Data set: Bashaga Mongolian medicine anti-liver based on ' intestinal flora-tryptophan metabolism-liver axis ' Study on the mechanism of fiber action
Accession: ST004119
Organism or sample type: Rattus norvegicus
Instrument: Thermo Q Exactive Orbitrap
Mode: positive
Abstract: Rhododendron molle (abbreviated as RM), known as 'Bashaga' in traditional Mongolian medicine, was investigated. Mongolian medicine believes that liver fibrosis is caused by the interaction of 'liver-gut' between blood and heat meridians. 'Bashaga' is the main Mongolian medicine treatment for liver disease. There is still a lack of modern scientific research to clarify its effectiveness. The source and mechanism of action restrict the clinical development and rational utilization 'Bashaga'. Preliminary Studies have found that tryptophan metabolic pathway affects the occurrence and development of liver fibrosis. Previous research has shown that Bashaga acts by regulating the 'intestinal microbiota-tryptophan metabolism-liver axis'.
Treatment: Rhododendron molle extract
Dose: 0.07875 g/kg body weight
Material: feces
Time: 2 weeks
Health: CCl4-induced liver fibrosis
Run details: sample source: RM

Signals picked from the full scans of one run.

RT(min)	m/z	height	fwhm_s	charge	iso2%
7.23	169.1223	7.4e5	17	-	-
7.23	447.3457	6.9e5	10	-	-
7.23	163.1116	6.9e5	10	-	-
7.23	157.1011	6.9e5	8	-	-
7.23	153.0910	4.2e5	13	-	-
7.23	199.1482	3.6e5	30	-	-
7.23	257.1896	3.4e5	10	-	-
7.23	191.1431	3.4e5	43	-	-
7.23	421.3398	3.4e5	19	-	-
7.26	432.7860	2.2e6	8	2	-
7.26	839.5104	2.1e6	8	1	62
7.26	177.1273	1.7e6	10	-	-
7.26	357.2421	1.7e6	8	-	-
7.26	131.0856	1.6e6	10	-	-
7.26	223.1691	1.4e6	15	-	-
7.26	211.1480	1.3e6	10	-	-
7.26	109.1015	1.2e6	8	-	-
7.26	243.1742	1.0e6	8	-	-
7.26	488.2459	1.0e6	12	-	-
7.26	311.2731	9.9e5	8	-	-
7.26	318.0979	9.4e5	8	-	-
7.26	564.3316	7.4e5	8	-	-
7.26	289.2160	6.6e5	8	-	-
7.26	546.3215	3.6e5	10	-	-
7.26	299.1266	1.6e5	26	-	-
7.30	892.5501	2.2e6	12	1	-
7.30	865.5317	1.7e6	10	-	-
7.30	284.3310	1.2e6	21	1	-
7.30	665.4592	1.1e6	17	-	-
7.30	481.3289	1.0e6	13	-	-
7.30	529.2492	7.9e5	12	-	-
7.30	185.1324	5.9e5	26	-	-
7.30	529.3496	5.3e5	10	-	-
7.30	675.3189	4.4e5	17	-	-
7.30	151.1118	4.3e5	21	-	-
7.30	477.3189	4.0e5	17	-	-
7.30	240.1593	3.8e5	13	-	-
7.30	175.1117	3.8e5	21	-	-
7.30	227.1794	2.5e5	30	-	-
7.33	342.3368	2.4e6	6	1	-
7.33	256.1456	1.9e6	9	-	-
7.33	244.6377	1.0e6	6	-	-
7.33	488.2298	1.0e6	6	-	-
7.33	670.3636	8.5e5	17	1	-
7.33	299.2581	8.3e5	6	-	-
7.33	513.3553	7.7e5	45	-	-
7.33	443.3153	7.4e5	13	-	-
7.33	405.3148	6.2e5	15	-	-
7.33	545.3445	4.4e5	26	-	-
7.33	257.2108	3.0e5	19	-	-
7.33	313.2367	3.0e5	13	-	-
7.37	415.1878	8.8e5	9	-	-
7.37	233.1899	8.7e5	6	-	-
7.37	391.3354	8.2e5	6	-	-
7.37	445.3676	7.4e5	11	-	-
7.37	324.2718	7.2e5	9	-	-
7.37	193.1588	7.1e5	15	-	-
7.37	445.3312	4.5e5	9	-	-
7.37	414.3575	4.2e5	13	-	-
7.37	605.3114	3.9e5	9	-	-
7.37	245.1535	3.4e5	13	-	-
7.37	327.2682	2.7e5	11	-	-
7.37	475.3040	2.6e5	36	-	-
7.37	371.3269	2.5e5	209	-	-
7.37	277.1798	2.4e5	17	-	-
7.40	441.3726	2.2e6	9	1	-
7.40	293.2109	1.8e6	19	1	-
7.40	471.3471	1.4e6	13	1	-
7.40	503.3706	1.4e6	17	1	-
7.40	498.3273	1.1e6	11	-	-
7.40	427.3208	1.0e6	11	1	-
7.40	125.9865	9.8e5	69	-	-
7.40	437.3414	7.7e5	17	1	-
7.40	359.1851	6.9e5	9	-	-
7.40	459.3830	6.8e5	9	-	-
7.40	470.3625	6.1e5	9	-	-
7.40	476.2752	6.1e5	11	-	-
7.40	689.4002	5.6e5	48	1	-
7.40	483.3083	4.7e5	21	-	-
7.40	299.2008	3.9e5	9	-	-
7.40	273.2576	3.8e5	9	-	-
7.40	456.3553	2.6e5	15	-	-
7.40	247.2055	2.6e5	15	-	-
7.40	128.9509	2.3e5	41	-	-
7.40	305.2473	1.6e5	20	-	-
7.40	327.2527	1.6e5	17	-	-
7.40	505.3519	1.4e5	22	-	-
7.44	423.3621	1.0e6	11	-	-
7.44	113.9640	7.3e5	76	-	-
7.44	391.2454	5.9e5	22	-	-
7.48	399.3582	2.1e6	11	-	-
7.48	281.2476	1.6e6	9	-	-
7.48	417.2961	1.3e6	9	-	-
7.48	263.2370	1.2e6	11	-	-
7.48	353.2668	9.4e5	11	-	-
7.48	499.3409	5.2e5	17	-	-
7.48	217.1588	4.2e5	23	-	-
7.48	311.2214	3.9e5	34	-	-
7.48	245.2263	3.2e5	17	-	-
7.48	207.1744	3.1e5	13	-	-
